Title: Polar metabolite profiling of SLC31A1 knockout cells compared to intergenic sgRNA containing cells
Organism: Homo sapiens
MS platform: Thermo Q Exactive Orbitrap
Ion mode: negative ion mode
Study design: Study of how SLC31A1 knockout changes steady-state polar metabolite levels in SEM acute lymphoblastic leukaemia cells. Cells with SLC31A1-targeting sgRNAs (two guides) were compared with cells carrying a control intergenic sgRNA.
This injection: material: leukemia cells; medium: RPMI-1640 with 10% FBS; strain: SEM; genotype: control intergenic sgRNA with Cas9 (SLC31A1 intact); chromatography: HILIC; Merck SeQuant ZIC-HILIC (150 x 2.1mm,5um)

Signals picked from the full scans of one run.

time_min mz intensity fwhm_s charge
10.12 338.090 1.3e5 14 -
10.12 425.094 1.2e5 30 -
10.12 96.009 1.1e5 33 -
10.12 215.056 9.5e4 20 -
10.12 120.999 8.7e4 106 -
10.12 134.975 8.6e4 8 -
10.14 221.030 8.8e5 12 -
10.14 261.061 4.5e5 23 -
10.14 259.057 3.0e5 10 -
10.14 319.031 2.8e5 12 -
10.14 394.938 1.4e5 18 -
10.14 212.963 1.3e5 10 -
10.14 364.057 1.0e5 32 -
10.14 196.025 8.3e4 13 -
10.15 398.019 4.3e5 16 1
10.15 141.019 3.0e5 25 -
10.15 291.083 1.3e5 8 -
10.15 197.957 1.0e5 25 -
10.15 428.028 9.0e4 20 -
10.17 125.024 5.5e5 10 -
10.17 337.106 2.9e5 9 -
10.17 259.009 1.7e5 10 -
10.17 203.056 1.4e5 8 -
10.17 327.036 1.4e5 46 -
10.17 393.067 1.2e5 35 -
10.17 178.036 1.0e5 23 -
10.17 253.035 9.3e4 21 -
10.19 197.996 7.5e5 137 -
10.19 197.912 3.4e5 86 -
10.19 319.040 1.6e5 9 -
10.19 271.046 1.4e5 16 -
10.19 435.078 1.2e5 22 -
10.19 225.040 1.1e5 27 -
10.21 197.995 6.4e5 157 -
10.21 108.003 4.2e5 17 -
10.21 194.906 3.9e5 14 -
10.21 154.947 3.2e5 34 -
10.21 307.031 2.3e5 13 -
10.21 329.052 1.8e5 44 -
10.21 258.921 1.5e5 24 -
10.21 269.030 1.3e5 66 -
10.21 303.044 1.2e5 15 -
10.21 345.047 9.8e4 74 -
10.21 305.088 9.0e4 8 -
10.23 117.019 9.0e5 5 -
10.23 256.046 4.0e5 12 -
10.23 346.008 2.8e5 12 -
10.23 268.030 1.5e5 15 -
10.23 232.925 1.4e5 35 -
10.23 363.057 1.3e5 46 -
10.23 219.968 1.3e5 15 -
10.23 98.025 1.2e5 72 -
10.23 283.046 9.9e4 46 -
10.25 133.014 8.0e5 9 -
10.25 197.978 6.9e5 36 -
10.25 189.040 3.2e5 13 -
10.25 198.061 3.2e5 46 -
10.25 205.035 2.9e5 10 -
10.25 116.928 1.5e5 34 -
10.25 154.049 1.2e5 20 -
10.25 351.103 1.1e5 10 -
10.25 197.009 9.6e4 40 -
10.25 197.959 9.0e4 34 -
10.25 201.004 8.4e4 23 -
10.27 227.020 2.3e5 12 -
10.27 186.038 2.0e5 13 -
10.27 328.981 1.5e5 7 -
10.27 423.078 1.1e5 31 -
10.27 231.015 1.0e5 28 -
10.27 197.955 8.7e4 7 -
10.29 108.004 4.2e5 21 -
10.29 628.059 3.8e5 13 1
10.29 153.991 2.9e5 36 -
10.29 193.035 2.3e5 14 -
10.29 359.062 1.5e5 37 -
10.29 357.047 9.7e4 30 -
10.29 188.986 9.5e4 27 -
10.29 428.933 9.4e4 68 -
10.29 127.040 8.4e4 28 -
10.31 89.024 1.3e6 14 -
10.31 302.534 4.4e5 9 2
10.31 177.040 2.1e5 13 -
10.31 755.080 1.6e5 12 -
10.31 173.046 1.5e5 23 -
10.31 185.046 1.3e5 25 -
10.31 303.053 9.9e4 6 -
10.31 313.044 8.4e4 6 -
10.33 73.029 2.5e5 17 -
10.33 202.072 2.4e5 17 -
10.33 228.051 2.4e5 12 -
10.33 321.064 1.1e5 7 -
10.33 197.968 9.2e4 7 -
10.33 137.036 9.1e4 65 -
10.33 453.088 9.0e4 19 -
10.35 219.051 1.2e6 14 1
10.35 155.035 2.6e5 17 -
10.35 149.034 1.9e5 24 -
10.35 613.143 1.8e5 13 -
10.35 442.962 1.7e5 20 -
10.35 251.003 1.7e5 10 -
10.35 382.080 1.1e5 16 -
10.35 411.078 1.0e5 12 -
10.35 284.974 9.1e4 12 -
10.37 347.043 3.2e5 7 -
10.37 310.057 2.3e5 12 -
10.37 291.036 1.4e5 54 -
10.39 365.053 4.4e5 16 1
10.39 361.018 1.4e5 8 -
10.39 189.004 1.1e5 12 -
10.41 197.978 6.0e5 30 -
10.41 390.981 4.3e5 21 -
10.41 198.065 1.4e5 9 -
10.41 313.004 1.4e5 13 -
10.41 337.041 1.2e5 22 -
10.41 371.047 9.1e4 24 -
10.41 74.993 8.8e4 34 -
10.42 231.051 8.9e5 10 1
10.42 372.971 3.8e5 36 1
10.42 127.999 3.6e5 32 -
10.42 279.036 2.5e5 14 -
10.42 468.959 1.8e5 14 -
10.42 195.030 1.7e5 14 -
10.42 450.948 1.4e5 15 -
10.42 153.946 1.3e5 30 -
10.42 191.029 1.3e5 9 -
10.42 406.009 1.3e5 17 -
10.42 146.976 1.3e5 16 -
10.42 100.988 8.8e4 28 -
10.42 244.046 8.7e4 20 -
10.44 458.902 1.2e6 118 1
10.44 157.014 7.3e5 10 1
10.44 363.038 2.9e5 19 -
10.44 207.051 2.8e5 13 -
10.44 258.062 2.5e5 10 -
10.44 152.981 2.2e5 22 -
10.44 425.003 1.9e5 14 1
10.44 364.057 1.7e5 9 -
10.44 211.034 1.1e5 16 -
10.44 429.058 9.6e4 12 -
10.44 213.002 8.4e4 7 -
10.46 99.009 1.3e6 10 -
10.46 85.029 1.2e6 21 -
10.46 390.036 7.3e5 12 -
10.46 218.031 6.5e5 31 -
10.46 586.993 3.1e5 15 1
10.46 130.999 2.5e5 21 -
10.46 343.029 2.4e5 10 -
10.46 346.024 1.2e5 15 -
10.46 389.985 1.1e5 30 -
10.46 197.967 1.0e5 16 -
10.46 293.997 8.9e4 16 -
10.48 83.014 5.4e5 21 -
10.48 175.025 3.4e5 24 -
10.48 423.039 3.2e5 9 -
10.48 311.062 2.7e5 10 -
10.48 341.073 2.6e5 27 -
10.48 217.016 2.0e5 10 -
10.48 487.020 1.9e5 10 -
10.48 281.028 1.8e5 12 -
10.48 443.014 1.7e5 9 -
10.48 228.945 1.6e5 17 -
10.48 361.040 1.3e5 19 -
10.48 397.043 1.3e5 21 -
10.48 505.031 1.3e5 10 -
10.48 520.991 1.0e5 12 -
10.48 353.053 9.9e4 24 -
10.48 250.986 8.6e4 16 -
10.48 290.945 8.6e4 16 -
10.50 408.047 1.4e6 10 -
10.50 105.019 1.4e6 7 -
10.50 245.030 1.0e6 14 1
10.50 293.051 8.0e5 15 1
10.50 426.057 6.8e5 12 -
10.50 405.029 2.4e5 13 -
10.50 441.050 2.1e5 10 -
10.50 116.983 2.0e5 21 -
10.50 435.059 1.3e5 6 -
10.50 147.024 1.1e5 19 -
10.50 362.042 9.4e4 16 -
10.52 173.009 5.7e5 15 -
10.52 210.034 3.2e5 16 -
10.52 197.910 2.1e5 14 -
10.52 502.979 1.2e5 14 -
10.52 154.006 1.2e5 13 -
10.52 142.999 9.4e4 27 -
10.52 304.989 8.8e4 9 -
10.54 381.048 4.1e5 20 -
10.54 265.056 3.1e5 15 -
10.54 233.011 1.9e5 12 -
10.54 249.025 1.1e5 38 -
10.54 198.016 9.6e4 24 -
10.54 94.977 8.7e4 14 -
10.56 247.031 1.8e5 13 -
10.56 381.005 1.4e5 14 -
10.56 297.025 1.2e5 21 -
10.56 378.997 9.1e4 9 -
10.58 424.042 1.2e6 10 -
10.58 440.998 4.5e5 10 1
10.58 80.965 3.5e5 559 -
10.58 263.041 3.0e5 52 -
10.58 149.028 2.7e5 10 -
10.58 189.021 2.0e5 10 -
10.58 172.025 1.6e5 29 -
10.58 112.012 1.5e5 19 -
10.58 518.975 1.5e5 12 -
10.58 503.015 1.3e5 7 -
10.60 399.042 7.1e5 12 -
10.60 251.041 4.0e5 27 -
10.60 421.024 3.5e5 12 -
10.60 396.971 2.7e5 6 -
10.60 459.001 2.3e5 10 -
10.60 118.998 2.3e5 17 -
10.60 244.939 2.3e5 12 -
10.60 102.028 1.7e5 12 -
10.60 118.051 1.5e5 12 -
10.60 378.037 1.3e5 17 -
10.60 534.969 9.6e4 8 -
10.60 162.041 9.3e4 12 -
10.60 254.031 8.3e4 16 -
10.62 437.019 6.1e5 8 1
10.62 417.053 4.4e5 10 -
10.62 379.033 3.9e5 16 1
10.62 310.988 3.1e5 14 -
10.62 456.992 1.9e5 9 -
10.62 438.982 1.7e5 8 -
10.62 458.987 1.5e5 9 -
10.62 419.047 1.5e5 13 -
10.62 437.005 1.4e5 9 -
10.62 359.011 9.6e4 10 -
10.62 111.045 9.1e4 22 -
10.62 244.970 8.9e4 10 -
10.64 228.997 7.0e5 13 1
10.64 113.024 2.4e5 20 -
10.64 394.992 2.1e5 54 -
10.64 306.940 1.8e5 13 -
10.64 163.017 1.1e5 9 -
10.64 401.017 9.8e4 6 -
10.64 139.004 9.4e4 19 -
10.66 266.998 2.5e5 14 -
10.66 200.998 1.0e5 126 -
10.66 380.052 1.0e5 19 -
10.66 204.999 9.2e4 19 -
10.68 602.987 4.9e5 13 1
10.68 388.966 2.5e5 15 -
10.68 223.046 1.4e5 10 -
10.68 309.992 9.5e4 16 -
10.68 400.045 9.4e4 9 -
10.70 242.031 8.6e5 10 1
10.70 171.030 2.1e5 13 -
10.70 480.982 1.9e5 13 -
10.70 74.994 1.2e5 37 -
10.70 315.036 9.6e4 54 -
10.70 357.047 8.9e4 14 -
10.70 143.071 8.3e4 41 -
10.72 197.978 5.8e5 36 -
10.72 197.979 5.5e5 12 -
10.72 453.993 5.1e5 9 1
10.72 153.990 2.9e5 20 -
10.72 428.029 1.6e5 10 -
10.72 319.067 1.1e5 5 -
10.72 173.046 9.2e4 7 -
10.72 221.155 8.7e4 34 -
10.73 127.004 6.3e5 20 -
10.73 205.035 4.7e5 19 -
10.73 125.995 2.8e5 97 -
10.73 194.906 1.5e5 10 -
10.73 641.946 1.3e5 7 -
10.73 194.997 1.2e5 8 -
10.73 86.025 9.3e4 21 -
10.75 247.046 1.1e6 12 1
10.75 286.919 5.2e5 108 -
10.75 369.031 4.8e5 8 -
10.75 154.981 2.4e5 15 -
10.75 170.997 1.1e5 36 -
10.75 227.020 1.1e5 10 -
10.75 391.089 9.8e4 15 -
10.77 108.004 3.8e5 21 -
10.77 288.917 2.3e5 74 -
10.77 407.008 1.9e5 9 -
10.77 790.942 1.5e5 12 -
10.77 387.042 1.5e5 9 -
10.77 198.003 1.5e5 13 -
10.77 259.022 1.5e5 13 -
10.77 104.989 1.0e5 17 -
10.77 262.057 9.4e4 17 -
10.77 154.005 9.1e4 12 -
10.77 143.035 8.5e4 37 -
10.79 376.021 5.7e5 19 -
10.79 221.030 5.2e5 26 -
10.79 572.977 4.8e5 13 -
10.79 187.025 3.9e5 12 -
10.79 423.983 3.1e5 7 -
10.79 105.015 2.9e5 12 -
10.79 410.988 1.9e5 14 -
10.79 436.933 1.7e5 21 -
10.79 403.033 1.4e5 14 -
10.79 126.020 1.1e5 30 -
10.79 337.041 1.0e5 16 -
10.79 463.053 9.6e4 19 -
10.79 182.046 9.2e4 21 -
10.81 175.025 4.5e5 10 -
10.81 333.059 3.8e5 12 -
10.81 276.929 3.2e5 26 -
10.81 365.017 2.6e5 30 -
10.81 208.993 2.4e5 22 -
10.83 394.031 6.2e5 19 -
10.83 333.027 1.5e5 19 -
10.83 316.937 1.4e5 17 -
10.83 286.970 1.1e5 22 -
10.83 392.972 9.6e4 8 -
10.85 376.998 6.6e5 10 1
10.85 107.023 4.9e5 17 -
10.85 203.000 1.8e5 17 -
10.85 357.959 1.5e5 21 -
10.85 437.037 1.4e5 7 -
10.85 248.041 1.1e5 9 -
10.85 101.004 9.9e4 9 -
10.85 185.987 9.6e4 33 -
10.85 124.994 8.8e4 20 -
10.87 347.002 6.1e5 13 -
10.87 218.035 3.3e5 10 -
10.87 127.001 1.5e5 16 -
10.87 90.752 1.3e5 10 -
10.87 105.012 8.9e4 15 -
10.89 168.991 1.4e6 10 -
10.89 280.978 8.0e5 19 -
10.89 358.955 4.8e5 22 -
10.89 356.019 2.7e5 12 1
10.89 350.042 2.4e5 19 -
10.89 556.974 1.4e5 5 -
10.89 221.012 1.2e5 12 -
10.89 283.030 1.1e5 13 -
10.89 199.978 1.0e5 6 -
10.89 552.925 1.0e5 8 -
10.89 189.004 9.4e4 9 -
10.89 443.031 8.6e4 12 -
10.91 349.022 1.3e6 22 1
10.91 161.046 1.3e6 12 1
10.91 96.969 7.8e5 36 -
10.91 275.021 6.9e5 8 -
10.91 474.949 6.1e5 12 1
10.91 364.057 5.5e5 10 -
10.91 290.020 3.9e5 14 -
10.91 348.026 3.6e5 16 -
10.91 246.030 3.5e5 13 -
10.91 131.015 2.0e5 12 -
10.91 293.068 1.8e5 9 -
10.91 274.025 1.7e5 9 -
10.91 150.980 9.9e4 12 -
10.91 559.025 9.5e4 9 -
10.91 224.978 9.4e4 9 -
10.93 705.972 6.1e5 13 1
10.93 352.982 5.9e5 10 -
10.93 125.024 3.3e5 15 -
10.93 104.991 2.7e5 12 -
10.93 78.959 2.3e5 10 -
10.93 279.981 2.2e5 23 -
10.93 324.987 1.8e5 14 -
10.93 305.032 1.5e5 13 -
10.93 140.983 1.3e5 8 -
10.93 86.025 9.1e4 12 -
10.95 430.959 3.0e5 8 -
10.95 708.024 2.2e5 10 -
10.95 236.988 2.2e5 6 -
10.95 105.049 1.9e5 16 -
10.95 352.041 1.5e5 12 -
10.95 308.991 1.3e5 14 -
10.95 421.043 1.2e5 19 -
10.95 279.072 1.1e5 13 -
10.95 395.064 1.1e5 15 -
10.97 87.009 4.2e5 40 -
10.97 105.023 3.7e5 15 -
10.97 727.955 2.3e5 15 1
10.97 105.024 1.4e5 20 -
10.99 259.046 1.2e6 10 1
10.99 264.474 3.7e5 7 -
10.99 516.973 3.0e5 10 -
10.99 141.019 2.0e5 24 -
10.99 427.026 1.3e5 10 -
10.99 158.925 9.6e4 13 -
11.01 170.994 1.4e6 9 1
11.01 99.009 6.7e5 17 -
11.01 145.014 3.7e5 6 -
11.01 545.967 2.8e5 14 1
11.01 270.025 2.1e5 12 -
11.01 352.481 1.7e5 8 -
11.01 241.035 1.3e5 15 -
11.01 360.944 1.3e5 19 -
11.01 150.020 1.3e5 7 -
11.01 197.909 1.3e5 13 -
11.01 625.937 1.2e5 14 -
11.01 445.042 8.9e4 9 -
11.02 392.904 2.2e5 14 -
11.02 123.045 1.0e5 21 -
11.02 461.057 8.8e4 13 -
11.04 305.051 9.9e5 12 1
11.04 134.047 5.1e5 58 -
11.04 211.025 2.4e5 10 -
11.04 549.938 1.4e5 14 -
11.04 346.056 1.4e5 17 -
